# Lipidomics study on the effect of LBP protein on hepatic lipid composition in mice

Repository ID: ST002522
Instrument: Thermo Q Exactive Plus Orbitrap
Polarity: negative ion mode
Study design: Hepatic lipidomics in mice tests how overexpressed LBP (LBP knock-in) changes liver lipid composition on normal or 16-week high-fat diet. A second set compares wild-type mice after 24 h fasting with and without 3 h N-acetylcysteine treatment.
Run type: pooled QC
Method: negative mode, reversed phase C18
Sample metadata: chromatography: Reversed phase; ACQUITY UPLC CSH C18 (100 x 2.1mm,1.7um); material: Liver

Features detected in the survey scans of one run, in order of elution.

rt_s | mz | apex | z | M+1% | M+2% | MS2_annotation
912 | 1473.979 | 5.2e6 | 1 | 94 | - |
925 | 1423.965 | 4.0e6 | 1 | 86 | 40 |
928 | 1449.979 | 2.6e7 | 1 | 84 | 42 |
932 | 1475.994 | 4.8e6 | 1 | 89 | 42 |
932 | 724.487 | 2.7e6 | 2 | 80 | - |
932 | 1187.854 | 1.8e6 | 2 | 123 | - |
947 | 1452.998 | 6.0e6 | 1 | 45 | 15 |
947 | 1425.980 | 1.9e6 | 1 | 84 | 38 |
953 | 725.494 | 1.9e6 | 2 | 78 | - |
964 | 231.931 | 5.7e6 | - | - | - |
996 | 766.540 | 1.7e6 | 1 | 50 | 14 |
1006 | 930.851 | 1.9e6 | 1 | 66 | 22 |
1025 | 932.866 | 1.6e6 | 1 | 66 | 23 |
1032 | 802.561 | 1.9e6 | 1 | 47 | - |
1037 | 802.561 | 7.0e6 | 1 | 49 | - |
1037 | 804.574 | 3.4e6 | 1 | 40 | 12 |
1037 | 766.540 | 3.2e6 | 1 | 48 | 14 |
1037 | 826.561 | 3.1e6 | 1 | 52 | - |
1037 | 854.592 | 2.4e6 | 1 | 52 | 17 | PC 38:4, C46H84NO8P [M+HCOO]-
1037 | 762.508 | 2.4e6 | 1 | 46 | - | PE 38:6, C43H74NO8P [M-H]-
1037 | 830.592 | 2.3e6 | 1 | 47 | 22 | PC 36:2, C44H84NO8P [M+HCOO]-
1037 | 850.561 | 2.3e6 | 1 | 52 | - | PC 38:6, C46H80NO8P [M+HCOO]-
1037 | 790.540 | 1.6e6 | 1 | 51 | 15 | C45H78NO8P [M-H]-
1079 | 802.561 | 5.0e6 | 1 | 48 | - |
1079 | 766.540 | 2.3e6 | 1 | 48 | 13 |
1079 | 804.575 | 2.3e6 | 1 | 44 | 14 |
1079 | 826.561 | 2.3e6 | 1 | 47 | - |
1079 | 762.508 | 1.9e6 | 1 | 41 | - | PE 38:6, C43H74NO8P [M-H]-
1079 | 850.561 | 1.8e6 | 1 | 51 | - | PC 38:6, C46H80NO8P [M+HCOO]-
1079 | 830.592 | 1.7e6 | 1 | 52 | 24 | PC 36:2, C44H84NO8P [M+HCOO]-
1079 | 854.592 | 1.7e6 | 1 | 51 | 17 | PC 38:4, C46H84NO8P [M+HCOO]-
1090 | 802.561 | 2.1e6 | 1 | 48 | - |
1095 | 802.561 | 6.1e6 | 1 | 48 | - |
1095 | 804.575 | 3.0e6 | 1 | 42 | 13 |
1095 | 826.561 | 2.9e6 | 1 | 52 | - |
1095 | 766.540 | 2.6e6 | 1 | 45 | 12 |
1095 | 850.561 | 2.2e6 | 1 | 53 | - | PC 38:6, C46H80NO8P [M+HCOO]-
1095 | 830.592 | 2.2e6 | 1 | 47 | 24 |
1095 | 854.592 | 2.1e6 | 1 | 52 | 18 | PC 38:4, C46H84NO8P [M+HCOO]-
1095 | 762.508 | 2.0e6 | 1 | 49 | - | PE 38:6, C43H74NO8P [M-H]-
1097 | 248.973 | 2.2e6 | - | - | - |
1159 | 802.561 | 6.2e6 | 1 | 48 | - |
1159 | 804.575 | 3.0e6 | 1 | 43 | 13 |
1159 | 826.561 | 2.9e6 | 1 | 51 | - |
1159 | 850.561 | 2.2e6 | 1 | 52 | - | PC 38:6, C46H80NO8P [M+HCOO]-
1159 | 830.592 | 2.2e6 | 1 | 48 | 24 | PC 36:2, C44H84NO8P [M+HCOO]-
1159 | 766.540 | 2.1e6 | 1 | 46 | 13 |
1159 | 854.592 | 2.0e6 | 1 | 54 | 17 | PC 38:4, C46H84NO8P [M+HCOO]-
1159 | 762.508 | 1.5e6 | 1 | 49 | - | C43H74NO8P [M-H]-
1256 | 249.978 | 4.4e6 | 1 | 7 | 2 |
1256 | 235.926 | 3.5e6 | 1 | 4 | 2 |
1256 | 239.949 | 1.6e6 | 1 | 5 | 33 |
1256 | 225.897 | 1.6e6 | - | - | - |
1328 | 802.561 | 2.6e6 | 1 | 49 | - |
